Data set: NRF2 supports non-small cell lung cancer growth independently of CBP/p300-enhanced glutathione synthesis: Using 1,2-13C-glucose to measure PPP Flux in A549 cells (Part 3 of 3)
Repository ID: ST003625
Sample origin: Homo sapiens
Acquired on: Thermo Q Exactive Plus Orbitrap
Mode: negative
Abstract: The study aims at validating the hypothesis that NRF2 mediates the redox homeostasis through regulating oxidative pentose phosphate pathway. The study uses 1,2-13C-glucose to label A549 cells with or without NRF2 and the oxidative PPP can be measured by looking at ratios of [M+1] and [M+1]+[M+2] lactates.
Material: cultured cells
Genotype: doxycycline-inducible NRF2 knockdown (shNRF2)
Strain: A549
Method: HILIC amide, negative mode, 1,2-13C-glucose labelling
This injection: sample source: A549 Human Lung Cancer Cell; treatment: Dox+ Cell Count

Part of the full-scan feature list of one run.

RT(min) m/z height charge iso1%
4.67 511.801 1.8e6 - -
4.67 560.790 1.8e6 - -
4.67 443.835 1.7e6 - -
4.67 506.818 1.6e6 - -
4.67 288.887 1.4e6 - -
4.67 418.849 1.3e6 - -
4.67 429.840 1.3e6 - -
4.67 609.778 1.2e6 - -
4.67 421.853 1.2e6 - -
4.67 388.901 1.1e6 - -
4.67 430.990 1.1e6 - -
4.67 658.767 9.7e5 - -
4.67 186.938 9.6e5 - -
4.67 324.885 9.5e5 - -
4.67 490.928 9.0e5 - -
4.67 762.710 7.7e5 - -
4.67 454.826 7.7e5 - -
4.67 476.849 5.3e5 - -
4.67 312.906 4.2e5 - -
4.67 275.034 3.7e5 - -
4.67 161.956 3.3e5 - -
4.67 66.533 3.1e5 - -
4.68 266.984 4.9e6 - -
4.68 220.899 4.4e6 - -
4.68 280.921 4.0e6 - -
4.68 184.980 3.0e6 - -
4.68 284.916 2.8e6 - -
4.68 340.859 2.7e6 - -
4.68 527.817 2.7e6 - -
4.68 245.002 2.6e6 - -
4.68 538.808 2.5e6 - -
4.68 582.814 2.5e6 - -
4.68 467.837 2.4e6 - -
4.68 326.922 2.4e6 - -
4.68 244.918 2.4e6 - -
4.68 516.826 2.3e6 - -
4.68 587.796 2.0e6 - -
4.68 492.823 1.8e6 - -
4.68 426.857 1.8e6 - -
4.68 718.747 1.7e6 - -
4.68 468.863 1.6e6 - -
4.68 604.795 1.5e6 - -
4.68 481.833 1.4e6 - -
4.68 541.812 1.1e6 - -
4.68 404.875 9.9e5 - -
4.68 266.905 9.4e5 - -
4.68 647.776 9.2e5 - -
4.68 252.968 9.2e5 - -
4.68 530.821 9.0e5 - -
4.68 508.839 8.5e5 - -
4.68 386.943 7.7e5 - -
4.68 702.773 7.4e5 - -
4.68 458.851 7.2e5 - -
4.68 322.848 6.6e5 - -
4.68 410.862 5.7e5 - -
4.68 286.929 5.6e5 - -
4.68 372.864 5.6e5 - -
4.68 383.856 5.6e5 - -
4.68 360.874 5.5e5 - -
4.68 460.818 5.5e5 - -
4.68 724.755 5.3e5 - -
4.68 64.090 4.0e5 - -
4.68 318.877 4.1e6 - -
4.68 222.936 3.9e6 - -
4.68 304.940 2.4e6 - -
4.68 696.765 2.1e6 - -
4.68 364.877 2.0e6 - -
4.68 565.814 1.7e6 - -
4.68 625.794 1.7e6 - -
4.68 111.026 1.4e6 - -
4.68 204.926 1.2e6 - -
4.68 470.841 1.2e6 - -
4.68 519.829 1.2e6 - -
4.68 568.818 1.0e6 - -
4.68 557.827 1.0e6 - -
4.68 636.786 9.9e5 - -
4.68 617.807 9.0e5 - -
4.68 505.835 7.8e5 - -
4.68 459.851 7.3e5 - -
4.68 688.777 6.1e5 - -
4.68 161.997 6.1e5 - -
4.68 183.979 4.1e5 - -
4.68 230.986 3.3e5 - -
4.69 560.831 3.4e6 - -
4.69 674.783 2.4e6 - -
4.69 614.803 1.9e6 - -
4.69 663.792 1.1e6 - -
4.69 124.041 8.0e5 - -
4.69 680.790 7.9e5 - -
4.69 546.837 7.7e5 - -
4.69 666.795 7.2e5 - -
4.69 144.987 7.2e5 - -
4.69 438.836 6.0e5 - -
4.69 772.759 5.0e5 - -
4.69 61.648 4.9e5 - -
4.69 439.872 4.4e5 - -
4.69 154.927 4.1e5 - -
4.69 652.801 2.9e6 - -
4.69 603.812 1.3e6 - -
4.69 592.821 1.0e6 - -
